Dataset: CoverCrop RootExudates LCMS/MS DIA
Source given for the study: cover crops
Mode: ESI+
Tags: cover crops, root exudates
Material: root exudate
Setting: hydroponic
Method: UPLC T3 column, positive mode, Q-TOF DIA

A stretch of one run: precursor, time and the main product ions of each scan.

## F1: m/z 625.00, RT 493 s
mz: 84.9599,91.0553,201.0464,262.0809,279.0924,304.3003,314.2838,411.1988,412.2023,415.1726
RelativeIntensity: 13.44,8.91,9.61,14.36,10.41,10.13,9.17,100.00,17.96,7.70

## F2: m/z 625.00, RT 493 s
mz: 84.9599,91.0543,201.0462,262.0811,279.0924,304.3000,314.2842,411.1989,412.2025,437.1939
RelativeIntensity: 11.32,8.06,7.76,14.31,9.47,10.05,8.84,100.00,18.27,14.87

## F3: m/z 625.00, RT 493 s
mz: 84.9601,91.0549,201.0461,262.0815,279.0937,304.2997,314.2846,411.1988,412.2017,437.1932
RelativeIntensity: 10.83,7.06,8.56,13.24,9.70,7.74,9.15,100.00,19.48,25.95

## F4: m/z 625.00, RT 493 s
mz: 84.9604,201.0471,262.0812,279.0926,314.2849,339.1805,411.1986,412.2030,437.1927,438.1970
RelativeIntensity: 9.41,8.02,14.10,8.20,8.44,9.53,100.00,20.23,35.69,7.89

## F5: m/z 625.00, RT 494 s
mz: 84.9600,262.0811,279.0930,314.2844,339.1808,359.2199,411.1985,412.2024,437.1934,438.1971
RelativeIntensity: 8.14,12.50,8.11,7.67,15.01,6.91,100.00,19.76,39.82,9.03

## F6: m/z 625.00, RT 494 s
mz: 84.9596,201.0465,262.0813,279.0923,314.2844,339.1802,411.1986,412.2021,437.1929,438.1968
RelativeIntensity: 8.33,7.79,13.95,7.89,7.67,21.66,100.00,19.52,43.04,9.36

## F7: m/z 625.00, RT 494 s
mz: 84.9597,262.0811,279.0923,314.2843,339.1798,359.2198,411.1986,412.2023,437.1936,438.1967
RelativeIntensity: 9.01,12.82,7.65,7.43,26.64,7.73,100.00,19.32,38.31,7.67

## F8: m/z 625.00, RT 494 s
mz: 84.9596,262.0814,279.0930,314.2840,337.1043,339.1792,359.2190,411.1984,412.2018,437.1936
RelativeIntensity: 8.40,13.05,7.07,7.03,8.69,33.69,7.20,100.00,19.53,30.57

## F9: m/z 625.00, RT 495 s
mz: 84.9597,201.0468,262.0812,279.0930,314.2842,337.1047,339.1789,411.1988,412.2022,437.1937
RelativeIntensity: 9.86,7.93,12.90,8.67,7.29,17.54,37.82,100.00,19.87,20.31

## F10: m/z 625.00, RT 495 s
mz: 84.9598,201.0465,262.0816,279.0926,314.2853,337.1047,339.1790,411.1990,412.2029,437.1931
RelativeIntensity: 10.50,8.12,13.51,8.60,8.50,26.17,36.89,100.00,19.34,12.63

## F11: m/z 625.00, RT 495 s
mz: 84.9601,201.0469,262.0809,279.0929,290.2841,314.2838,337.1053,339.1794,411.1991,412.2011
RelativeIntensity: 10.35,9.34,11.85,9.68,7.71,7.94,33.52,31.20,100.00,19.20

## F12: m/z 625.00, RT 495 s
mz: 84.9599,201.0468,262.0811,279.0925,290.2859,314.2847,337.1049,339.1788,411.1988,412.2022
RelativeIntensity: 11.47,8.20,11.52,8.99,6.64,8.00,34.74,22.56,100.00,17.92

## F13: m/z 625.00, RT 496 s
mz: 84.9596,201.0471,262.0806,279.0929,314.2855,337.1045,338.1089,339.1782,411.1986,412.2014
RelativeIntensity: 10.16,8.68,12.68,10.17,7.93,31.84,5.36,14.37,100.00,18.31

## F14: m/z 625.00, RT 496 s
mz: 84.9599,201.0460,262.0808,279.0931,314.2848,328.3005,337.1051,339.1784,411.1990,412.2025
RelativeIntensity: 11.24,8.32,15.93,10.02,8.23,4.90,24.68,11.66,100.00,18.46

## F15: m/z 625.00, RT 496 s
mz: 84.9597,201.0467,236.2024,262.0809,279.0927,314.2839,337.1051,339.1781,411.1984,412.2025
RelativeIntensity: 11.24,8.56,5.50,18.59,10.41,7.67,18.47,12.78,100.00,20.25

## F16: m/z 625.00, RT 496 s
mz: 84.9601,201.0468,262.0813,279.0928,314.2852,337.1053,337.2355,339.1784,411.1992,412.2026
RelativeIntensity: 12.33,9.48,22.00,12.24,8.85,12.32,8.28,17.33,100.00,17.50

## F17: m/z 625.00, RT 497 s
mz: 84.9600,201.0465,262.0807,279.0929,314.2852,337.1062,337.2354,339.1785,411.1988,412.2021
RelativeIntensity: 16.05,11.53,30.08,15.14,10.32,8.71,11.50,28.10,100.00,17.87

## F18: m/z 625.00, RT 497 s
mz: 84.9597,201.0466,262.0807,279.0927,314.2836,326.2845,337.2346,339.1783,411.1986,412.2020
RelativeIntensity: 22.40,15.92,39.16,18.52,13.76,13.43,16.38,46.02,100.00,17.05

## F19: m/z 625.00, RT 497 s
mz: 84.9599,201.0464,262.0814,279.0938,314.2852,326.2841,337.2350,339.1782,411.1992,412.2025
RelativeIntensity: 27.73,21.41,48.17,26.12,20.08,15.75,15.97,68.12,100.00,16.52

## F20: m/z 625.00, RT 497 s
mz: 84.9597,201.0465,248.2018,262.0812,279.0936,314.2856,326.2832,339.1781,411.1991,497.2351
RelativeIntensity: 29.98,27.47,17.64,46.34,32.50,21.06,19.54,68.70,100.00,25.22

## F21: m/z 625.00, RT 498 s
mz: 84.9600,201.0465,262.0804,279.0928,314.2841,315.1552,326.2841,339.1783,411.1983,497.2357
RelativeIntensity: 30.91,25.44,33.23,25.61,21.02,28.61,22.68,62.65,100.00,30.25

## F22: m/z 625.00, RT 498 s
mz: 84.9598,201.0456,262.0817,279.0937,314.2847,315.1555,326.2845,339.1785,411.1986,497.2352
RelativeIntensity: 28.49,21.34,24.95,25.88,18.95,37.45,21.15,46.14,100.00,32.74

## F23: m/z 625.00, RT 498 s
mz: 84.9603,201.0467,262.0813,279.0939,315.1559,326.2838,339.1787,411.1989,412.2029,497.2360
RelativeIntensity: 23.32,17.21,17.55,18.90,46.02,17.09,29.17,100.00,18.01,30.30

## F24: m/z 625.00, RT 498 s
mz: 84.9596,131.0856,201.0464,279.0934,315.1563,326.2837,339.1785,411.1992,412.2033,497.2355
RelativeIntensity: 18.60,15.06,15.09,16.81,52.73,15.98,20.18,100.00,18.58,28.37

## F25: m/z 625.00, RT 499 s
mz: 84.9601,131.0856,201.0468,279.0929,315.1556,326.2852,339.1787,411.1989,412.2027,497.2357
RelativeIntensity: 24.16,16.02,15.98,16.81,63.09,16.42,16.31,100.00,18.37,30.62

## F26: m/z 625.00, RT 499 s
mz: 84.9598,131.0854,201.0464,262.0819,279.0934,315.1558,326.2839,411.1986,412.2021,497.2360
RelativeIntensity: 27.32,17.88,20.47,19.95,22.40,68.21,18.05,100.00,18.64,36.08

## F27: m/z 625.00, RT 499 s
mz: 84.9600,131.0856,201.0470,262.0804,279.0942,314.2841,315.1559,326.2850,411.1989,497.2364
RelativeIntensity: 30.40,19.81,25.27,24.07,28.17,21.11,72.56,22.95,100.00,41.65

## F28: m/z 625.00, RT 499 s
mz: 84.9600,201.0469,210.0879,262.0815,279.0926,314.2848,315.1557,326.2844,411.1983,497.2359
RelativeIntensity: 46.56,40.04,27.81,36.87,42.11,26.10,72.61,24.93,100.00,53.56

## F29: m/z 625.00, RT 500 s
mz: 84.9597,201.0467,210.0881,262.0820,279.0934,314.2859,315.1555,326.2847,411.1986,497.2355
RelativeIntensity: 55.81,45.17,33.84,47.22,40.58,39.53,60.64,37.43,100.00,69.92

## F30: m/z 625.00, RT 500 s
mz: 84.9596,201.0466,210.0865,262.0813,279.0934,314.2841,315.1560,326.2846,411.1989,497.2359
RelativeIntensity: 60.11,53.37,39.14,55.81,61.47,43.19,44.95,39.45,100.00,86.23

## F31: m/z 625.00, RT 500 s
mz: 84.9601,201.0465,210.0869,262.0806,279.0933,314.2852,326.2839,328.2994,411.1991,497.2362
RelativeIntensity: 56.84,54.98,44.90,45.95,60.55,39.99,37.55,35.52,64.70,100.00

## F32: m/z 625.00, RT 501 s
mz: 84.9599,201.0471,210.0874,236.2018,262.0826,279.0949,314.2848,326.2841,411.2002,497.2362
RelativeIntensity: 67.97,51.90,54.98,33.33,38.28,50.63,34.35,34.94,63.28,100.00

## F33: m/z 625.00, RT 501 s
mz: 84.9600,201.0468,210.0869,262.0815,279.0938,314.2847,326.2839,328.2999,411.1996,497.2358
RelativeIntensity: 49.10,38.28,52.59,30.44,41.33,28.15,27.32,25.95,38.70,100.00

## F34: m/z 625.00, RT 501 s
mz: 84.9602,201.0465,210.0861,262.0814,279.0925,314.2847,328.2997,411.1990,497.2356,498.2397
RelativeIntensity: 35.79,25.56,47.63,21.83,31.84,21.56,22.28,26.49,100.00,19.69

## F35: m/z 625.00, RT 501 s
mz: 84.9600,201.0466,210.0865,279.0932,326.2848,328.3004,339.1795,411.1997,497.2357,498.2396
RelativeIntensity: 30.74,27.42,49.29,25.98,19.54,21.41,21.80,23.28,100.00,19.13

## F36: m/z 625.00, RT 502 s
mz: 84.9598,201.0467,210.0866,279.0935,314.2849,326.2839,339.1787,411.1996,497.2359,498.2402
RelativeIntensity: 30.08,28.08,48.10,24.13,17.50,16.87,26.59,24.50,100.00,21.04

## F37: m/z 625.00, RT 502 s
mz: 84.9599,201.0466,210.0864,279.0942,314.2853,328.3003,339.1785,411.1990,497.2356,498.2383
RelativeIntensity: 34.99,22.20,45.73,22.25,19.92,16.78,26.90,22.50,100.00,20.69

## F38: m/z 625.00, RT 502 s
mz: 84.9598,201.0462,210.0868,279.0938,314.2849,328.3008,339.1791,411.1985,497.2353,498.2385
RelativeIntensity: 31.71,26.98,37.55,28.66,17.47,17.36,32.06,22.86,100.00,21.24

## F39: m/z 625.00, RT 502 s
mz: 84.9597,201.0469,210.0867,279.0936,314.2846,328.2994,339.1786,365.1931,411.1990,497.2358
RelativeIntensity: 36.35,34.96,39.18,32.84,21.44,21.78,35.18,19.52,19.98,100.00

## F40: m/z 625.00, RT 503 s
mz: 84.9598,201.0461,210.0863,279.0935,314.2843,339.1790,347.1257,365.1936,412.3206,497.2353
RelativeIntensity: 46.07,36.28,37.50,38.43,29.96,42.75,25.07,26.25,39.89,100.00

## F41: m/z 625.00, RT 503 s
mz: 84.9600,201.0468,256.1714,279.0940,314.2848,328.2993,339.1797,412.3203,429.1887,497.2364
RelativeIntensity: 70.90,58.98,43.99,62.01,37.62,35.13,53.91,81.69,74.80,100.00

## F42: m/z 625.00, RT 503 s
mz: 84.9597,201.0471,256.1700,279.0936,328.3005,339.1786,412.3205,429.1881,430.1914,497.2353
RelativeIntensity: 31.20,26.95,25.39,28.83,17.82,22.66,42.63,100.00,19.53,35.11

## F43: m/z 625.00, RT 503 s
mz: 84.9598,201.0467,256.1701,279.0935,328.3001,339.1795,412.3213,429.1881,430.1917,497.2367
RelativeIntensity: 13.65,13.32,14.51,11.71,8.10,8.87,18.12,100.00,23.38,13.17

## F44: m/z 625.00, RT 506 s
mz: 84.9602,105.0339,173.0598,210.0868,279.0935,429.1886,430.1922,431.1955,497.2359,498.2401
RelativeIntensity: 4.10,2.92,6.35,7.73,3.53,100.00,22.62,3.16,14.43,3.35

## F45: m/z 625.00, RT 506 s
mz: 84.9598,173.0592,201.0463,210.0862,279.0937,328.3009,429.1882,430.1913,497.2355,498.2389
RelativeIntensity: 5.65,5.91,4.96,12.93,4.76,4.10,100.00,21.98,22.96,5.16

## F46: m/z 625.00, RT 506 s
mz: 84.9596,173.0601,201.0473,210.0863,250.1592,279.0930,429.1880,430.1917,497.2356,498.2392
RelativeIntensity: 6.99,7.14,5.31,16.25,5.49,5.91,100.00,22.73,31.05,6.99

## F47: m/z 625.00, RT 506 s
mz: 84.9599,173.0600,201.0464,210.0863,250.1597,279.0932,429.1881,430.1917,497.2361,498.2399
RelativeIntensity: 5.41,7.04,4.57,13.65,5.49,5.46,100.00,22.50,24.58,5.62

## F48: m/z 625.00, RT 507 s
mz: 84.9600,105.0335,173.0593,201.0464,210.0863,250.1594,279.0944,429.1880,430.1919,497.2359
RelativeIntensity: 3.86,3.66,7.23,3.49,7.86,3.98,3.43,100.00,23.33,15.25

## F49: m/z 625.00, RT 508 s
mz: 84.9597,105.0337,173.0596,429.1883,429.3979,430.1916,431.1940,497.2363,515.2626,516.2656
RelativeIntensity: 2.09,3.94,8.07,100.00,3.43,22.46,3.27,2.52,10.53,2.83

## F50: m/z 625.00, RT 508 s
mz: 105.0340,173.0594,423.2002,429.1885,429.3983,430.1918,431.1947,515.2629,516.2663,621.4190
RelativeIntensity: 3.98,7.07,2.93,100.00,3.02,21.84,2.96,15.49,4.28,3.08

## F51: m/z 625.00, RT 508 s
mz: 84.9598,173.0596,201.0465,423.1998,429.1881,430.1920,497.2363,515.2628,516.2661,621.4179
RelativeIntensity: 4.35,6.79,3.37,4.90,100.00,22.35,3.99,23.89,6.39,4.75

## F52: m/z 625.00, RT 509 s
mz: 84.9600,173.0599,201.0468,423.1995,429.1881,430.1912,497.2349,515.2621,516.2661,621.4188
RelativeIntensity: 7.33,6.02,5.56,8.49,100.00,21.75,6.46,28.78,7.25,7.73

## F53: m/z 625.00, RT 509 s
mz: 84.9598,201.0476,279.0935,423.1997,425.2136,429.1886,430.1920,497.2363,515.2631,621.4188
RelativeIntensity: 9.33,9.41,7.78,12.82,8.25,100.00,22.53,8.13,29.81,13.37

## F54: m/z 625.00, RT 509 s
mz: 84.9598,201.0466,279.0934,328.3006,423.1996,425.2141,429.1882,430.1921,515.2631,621.4181
RelativeIntensity: 10.47,8.69,9.77,7.42,10.96,9.48,100.00,22.91,17.93,14.00

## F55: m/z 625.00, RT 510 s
mz: 84.9596,201.0467,279.0932,328.2995,423.1992,425.2140,429.1881,430.1915,515.2629,621.4189
RelativeIntensity: 7.57,5.98,6.40,5.08,7.02,6.63,100.00,23.19,6.01,12.49

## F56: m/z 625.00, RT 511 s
mz: 84.9601,201.0467,279.0939,305.1098,311.1274,423.1996,425.2142,429.1885,430.1925,621.4180
RelativeIntensity: 5.79,5.31,5.58,5.79,14.51,9.17,10.63,100.00,22.08,11.77

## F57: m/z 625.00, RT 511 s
mz: 84.9599,279.0942,305.1099,311.1273,423.1996,425.2141,429.1889,430.1917,599.2634,621.4186
RelativeIntensity: 8.25,8.03,12.02,26.20,13.44,19.17,100.00,21.73,7.92,17.10

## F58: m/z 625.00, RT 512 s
mz: 201.0469,279.0934,305.1096,311.1266,423.1987,425.2142,429.1881,430.1913,599.2635,621.4181
RelativeIntensity: 14.05,13.09,20.30,46.00,18.99,31.49,100.00,22.06,15.56,26.25

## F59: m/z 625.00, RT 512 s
mz: 84.9599,201.0471,279.0930,305.1088,311.1271,423.1989,425.2147,429.1884,599.2629,621.4176
RelativeIntensity: 23.43,24.88,21.55,34.42,78.96,23.45,52.54,100.00,30.13,40.38

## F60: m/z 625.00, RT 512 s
mz: 84.9601,201.0470,279.0941,305.1102,311.1271,423.1995,425.2145,429.1886,599.2643,621.4180
RelativeIntensity: 26.10,29.00,30.59,46.14,100.00,20.61,52.44,87.50,37.16,45.04

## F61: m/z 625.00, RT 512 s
mz: 84.9598,200.2009,201.0469,279.0941,305.1100,311.1268,425.2150,429.1884,599.2629,621.4177
RelativeIntensity: 25.42,92.24,29.44,30.22,44.12,100.00,48.05,97.66,36.96,45.83

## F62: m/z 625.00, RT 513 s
mz: 88.0757,200.2009,201.2041,279.0938,305.1085,311.1266,425.2137,429.1879,430.1906,621.4171
RelativeIntensity: 11.36,100.00,12.83,10.49,11.94,29.08,15.26,52.10,10.85,13.49

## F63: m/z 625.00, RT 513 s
mz: 88.0758,102.0913,200.2009,201.0468,201.2044,311.1268,425.2140,429.1880,430.1920,621.4179
RelativeIntensity: 12.76,10.60,100.00,4.16,14.65,10.45,5.20,36.45,8.45,4.92

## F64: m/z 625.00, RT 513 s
mz: 88.0758,102.0915,116.1069,200.2013,201.2044,311.1263,425.2149,429.1882,430.1918,621.4178
RelativeIntensity: 15.34,13.39,4.79,100.00,17.02,4.62,2.81,31.79,7.29,2.42

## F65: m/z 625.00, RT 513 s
mz: 74.0600,88.0758,102.0915,116.1069,200.2018,201.2045,284.1526,311.1263,429.1883,430.1920
RelativeIntensity: 2.78,19.74,16.81,6.59,100.00,20.59,2.44,2.80,33.40,7.98

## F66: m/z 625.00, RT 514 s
mz: 74.0602,88.0759,102.0915,116.1073,200.2024,201.2047,219.1747,284.1533,429.1885,430.1920
RelativeIntensity: 3.38,24.05,20.28,7.75,100.00,23.73,4.62,3.70,35.30,8.15

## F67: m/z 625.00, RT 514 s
mz: 74.0604,88.0759,102.0916,116.1071,200.2008,201.2047,219.1740,284.1533,429.1884,430.1917
RelativeIntensity: 2.40,17.43,14.87,5.48,100.00,12.20,4.49,3.07,24.43,5.58

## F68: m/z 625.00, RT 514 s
mz: 74.0602,88.0759,102.0917,116.1073,200.2013,201.2045,219.1744,284.1533,429.1884,430.1919
RelativeIntensity: 2.21,15.55,13.32,5.12,100.00,11.76,4.69,3.16,19.38,4.33

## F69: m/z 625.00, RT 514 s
mz: 88.0759,102.0915,116.1071,200.2013,201.2045,219.1743,284.1537,339.1930,429.1883,430.1921
RelativeIntensity: 14.59,12.48,4.72,100.00,12.63,4.67,2.98,3.11,16.66,3.70

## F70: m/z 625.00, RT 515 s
mz: 88.0760,102.0917,116.1073,200.2015,201.2052,219.1748,284.1535,339.1935,429.1886,430.1921
RelativeIntensity: 13.26,11.28,4.39,100.00,12.78,3.72,2.66,5.11,14.07,3.11

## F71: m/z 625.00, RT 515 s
mz: 88.0758,102.0914,116.1073,200.2023,201.2045,219.1747,284.1540,339.1930,429.1885,430.1918
RelativeIntensity: 24.78,21.08,7.98,100.00,23.10,5.31,4.57,16.52,25.22,5.70

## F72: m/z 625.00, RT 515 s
mz: 88.0760,102.0917,116.1072,200.2022,201.2047,330.3359,339.1932,340.1967,429.1887,430.1920
RelativeIntensity: 20.63,18.15,6.66,100.00,20.62,3.96,26.00,5.39,22.62,4.82

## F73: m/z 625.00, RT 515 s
mz: 88.0760,102.0917,116.1073,200.2018,201.2046,271.2060,339.1934,340.1970,429.1888,430.1920
RelativeIntensity: 16.58,14.38,5.60,100.00,17.20,4.75,39.45,8.13,21.86,4.82

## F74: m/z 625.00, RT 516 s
mz: 88.0758,102.0916,200.2013,201.2046,271.2062,339.1932,340.1967,425.2148,429.1888,430.1925
RelativeIntensity: 13.68,11.38,100.00,14.84,8.24,62.65,12.13,6.00,27.66,5.84

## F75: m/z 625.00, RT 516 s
mz: 88.0760,102.0916,200.2013,201.2047,271.2061,339.1931,340.1967,425.2146,429.1889,430.1927
RelativeIntensity: 11.97,9.89,93.41,12.44,13.72,100.00,20.56,10.25,45.87,9.83

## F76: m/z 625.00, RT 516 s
mz: 88.0760,145.1010,200.2012,201.2045,271.2060,339.1931,340.1967,425.2147,429.1884,430.1927
RelativeIntensity: 5.68,5.42,50.15,6.24,15.01,100.00,21.14,11.47,61.52,12.89

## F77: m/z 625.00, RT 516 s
mz: 84.9599,145.1016,200.2008,271.2060,279.0942,339.1929,340.1961,425.2145,429.1883,430.1917
RelativeIntensity: 6.60,5.15,28.34,15.64,6.29,100.00,20.36,12.76,89.45,20.45

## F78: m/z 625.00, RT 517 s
mz: 84.9600,200.2012,201.0461,271.2058,279.0940,339.1928,340.1964,425.2146,429.1883,430.1917
RelativeIntensity: 6.77,14.62,5.65,11.46,5.35,72.66,14.79,12.59,100.00,22.27

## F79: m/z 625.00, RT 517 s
mz: 84.9597,200.2015,271.2058,279.0938,339.1930,340.1962,343.1325,425.2147,429.1887,430.1921
RelativeIntensity: 5.70,8.79,7.05,5.28,45.78,8.48,5.30,11.58,100.00,22.45

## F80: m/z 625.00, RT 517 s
mz: 84.9600,200.2012,201.0473,279.0936,339.1927,340.1959,343.1324,425.2146,429.1884,430.1923
RelativeIntensity: 6.32,6.49,5.17,5.97,27.22,5.13,7.38,11.98,100.00,22.73

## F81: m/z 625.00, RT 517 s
mz: 84.9598,200.2012,201.0470,250.2173,279.0933,339.1925,343.1322,425.2143,429.1880,430.1918
RelativeIntensity: 7.87,5.68,5.55,5.97,6.52,17.38,9.61,15.36,100.00,22.97

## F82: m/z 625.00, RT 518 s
mz: 84.9601,200.2012,201.0464,250.2169,279.0937,339.1924,343.1322,425.2143,429.1884,430.1928
RelativeIntensity: 9.30,5.50,7.68,6.99,8.00,10.74,12.77,23.22,100.00,22.66

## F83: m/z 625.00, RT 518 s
mz: 84.9600,201.0474,210.0874,250.2165,279.0934,339.1912,343.1314,425.2146,429.1883,430.1921
RelativeIntensity: 10.82,10.95,8.16,8.85,9.64,7.49,16.14,31.96,100.00,20.68

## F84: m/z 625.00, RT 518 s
mz: 84.9600,201.0468,210.0862,250.2171,262.2171,279.0934,343.1323,425.2139,429.1881,430.1928
RelativeIntensity: 15.93,13.48,11.28,12.93,8.87,13.23,23.33,47.68,100.00,22.38

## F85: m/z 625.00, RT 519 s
mz: 84.9596,201.0466,210.0872,250.2166,279.0940,343.1317,425.2144,429.1880,430.1922,511.2506
RelativeIntensity: 18.26,14.27,12.52,14.54,15.97,27.73,56.20,100.00,21.55,10.86

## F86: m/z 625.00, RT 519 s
mz: 84.9600,201.0471,250.2172,279.0938,343.1317,357.1665,425.2147,429.1886,430.1922,511.2520
RelativeIntensity: 17.71,15.12,14.65,16.16,26.07,16.21,54.30,100.00,21.53,21.95

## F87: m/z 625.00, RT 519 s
mz: 84.9602,201.0468,279.0935,343.1313,357.1678,359.2411,425.2155,429.1885,430.1923,511.2512
RelativeIntensity: 15.48,14.64,14.66,23.91,20.28,15.08,45.73,100.00,20.45,37.67

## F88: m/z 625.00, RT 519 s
mz: 84.9602,201.0470,279.0937,343.1324,357.1677,359.2413,425.2155,429.1892,430.1932,511.2517
RelativeIntensity: 14.27,12.19,12.25,20.42,19.48,14.34,32.06,100.00,21.89,56.01

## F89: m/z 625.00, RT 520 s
mz: 84.9601,279.0928,343.1317,357.1673,359.2406,425.2144,429.1886,430.1925,511.2514,512.2554
RelativeIntensity: 11.97,11.20,19.01,20.01,12.13,24.73,100.00,22.81,73.49,16.43

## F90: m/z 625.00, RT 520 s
mz: 84.9599,279.0946,343.1314,357.1675,359.2401,425.2144,429.1884,430.1919,511.2516,512.2547
RelativeIntensity: 9.81,9.01,17.04,17.36,9.97,20.76,100.00,21.24,92.48,22.29

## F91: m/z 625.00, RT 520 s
mz: 84.9598,144.1388,279.0938,343.1326,357.1677,425.2146,429.1891,430.1924,511.2519,512.2555
RelativeIntensity: 9.44,8.78,8.38,14.69,13.32,17.10,85.74,18.41,100.00,24.63

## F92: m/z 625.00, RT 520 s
mz: 84.9598,144.1383,279.0937,343.1320,357.1671,425.2155,429.1885,430.1924,511.2518,512.2552
RelativeIntensity: 8.44,9.06,8.02,14.22,9.45,14.67,68.02,13.76,100.00,23.93

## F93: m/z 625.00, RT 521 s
mz: 84.9597,144.1381,250.2166,279.0936,343.1316,425.2141,429.1883,430.1914,511.2513,512.2549
RelativeIntensity: 6.73,8.95,6.66,7.10,13.99,12.21,47.80,9.85,100.00,24.27

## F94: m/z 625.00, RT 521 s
mz: 84.9598,144.1387,201.0475,279.0932,343.1317,425.2148,429.1888,430.1919,511.2515,512.2555
RelativeIntensity: 7.62,7.55,7.45,7.06,11.99,12.82,34.69,7.34,100.00,24.24

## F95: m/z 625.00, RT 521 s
mz: 84.9600,144.1384,201.0467,250.2166,279.0938,343.1315,425.2141,429.1883,511.2512,512.2547
RelativeIntensity: 6.69,6.04,5.91,6.87,6.89,13.09,11.75,23.45,100.00,24.04

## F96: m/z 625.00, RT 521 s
mz: 84.9602,201.0464,250.2169,262.2169,279.0931,343.1312,425.2144,429.1890,511.2518,512.2554
RelativeIntensity: 7.65,6.29,6.93,5.59,7.03,12.32,11.39,17.49,100.00,24.79

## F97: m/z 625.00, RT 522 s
mz: 84.9601,201.0464,250.2174,262.2169,279.0938,343.1322,425.2146,429.1889,511.2518,512.2552
RelativeIntensity: 7.50,5.86,7.14,5.11,7.39,10.95,11.93,14.69,100.00,23.90

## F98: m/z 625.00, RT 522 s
mz: 84.9598,201.0470,250.2159,262.2174,279.0941,343.1318,425.2142,429.1882,511.2517,512.2556
RelativeIntensity: 7.97,6.23,8.03,5.04,7.70,8.84,11.87,12.55,100.00,24.67

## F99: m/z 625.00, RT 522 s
mz: 84.9598,201.0478,250.2168,262.2174,279.0935,343.1318,425.2145,429.1889,511.2516,512.2554
RelativeIntensity: 8.75,7.82,8.95,6.37,7.02,7.81,9.92,14.99,100.00,23.72

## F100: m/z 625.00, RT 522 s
mz: 84.9600,201.0471,250.2173,279.0947,282.2210,343.1311,425.2153,429.1896,511.2522,512.2549
RelativeIntensity: 8.71,7.59,9.42,7.68,6.98,6.99,8.85,16.77,100.00,24.44
